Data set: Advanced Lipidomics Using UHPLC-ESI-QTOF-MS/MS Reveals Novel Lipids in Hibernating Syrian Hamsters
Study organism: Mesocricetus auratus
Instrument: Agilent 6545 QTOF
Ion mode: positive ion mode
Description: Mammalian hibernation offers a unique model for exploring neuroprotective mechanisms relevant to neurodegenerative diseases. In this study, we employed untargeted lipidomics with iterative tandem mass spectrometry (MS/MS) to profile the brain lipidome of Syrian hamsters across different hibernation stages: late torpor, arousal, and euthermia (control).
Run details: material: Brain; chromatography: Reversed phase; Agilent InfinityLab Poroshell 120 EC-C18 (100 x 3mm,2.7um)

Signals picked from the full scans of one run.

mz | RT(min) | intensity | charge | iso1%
866.6222 | 3.99 | 1.4e3 | 1 | 65
872.5599 | 3.99 | 1.1e3 | 1 | 48
786.5263 | 3.99 | 1.1e3 | 1 | 62
124.1122 | 3.99 | 7.0e2 | - | -
850.6252 | 3.99 | 6.5e2 | - | -
453.3978 | 3.99 | 6.4e2 | - | -
427.3887 | 3.99 | 4.6e2 | - | -
796.5379 | 3.99 | 4.1e2 | - | -
817.5724 | 3.99 | 4.0e2 | - | -
757.5517 | 3.99 | 3.7e2 | - | -
100.0758 | 3.99 | 3.3e2 | - | -
852.5354 | 3.99 | 3.2e2 | - | -
855.5553 | 3.99 | 3.1e2 | - | -
417.3365 | 4.01 | 1.4e3 | 1 | 44
812.5420 | 4.01 | 1.1e3 | 1 | 45
475.3395 | 4.01 | 1.0e3 | - | -
846.5146 | 4.01 | 9.2e2 | - | -
616.3974 | 4.01 | 8.5e2 | - | -
876.5925 | 4.01 | 6.0e2 | - | -
386.3803 | 4.01 | 4.8e2 | - | -
546.4009 | 4.01 | 4.5e2 | - | -
140.1264 | 4.01 | 4.3e2 | - | -
688.5187 | 4.01 | 3.8e2 | - | -
744.5833 | 4.01 | 3.3e2 | - | -
589.4525 | 4.04 | 1.3e3 | - | -
493.4004 | 4.04 | 1.2e3 | - | -
553.4207 | 4.04 | 1.0e3 | - | -
890.5721 | 4.04 | 9.1e2 | 1 | 50
812.5067 | 4.04 | 5.0e2 | - | -
587.4610 | 4.04 | 4.6e2 | - | -
834.5366 | 4.04 | 4.4e2 | - | -
230.9566 | 4.04 | 4.2e2 | - | -
236.1272 | 4.04 | 4.1e2 | - | -
162.1119 | 4.04 | 3.9e2 | - | -
525.4263 | 4.04 | 3.7e2 | - | -
798.5301 | 4.04 | 3.2e2 | - | -
101.1073 | 4.06 | 6.1e2 | - | -
778.5214 | 4.06 | 5.4e2 | - | -
833.5364 | 4.06 | 4.4e2 | - | -
435.3788 | 4.06 | 4.3e2 | - | -
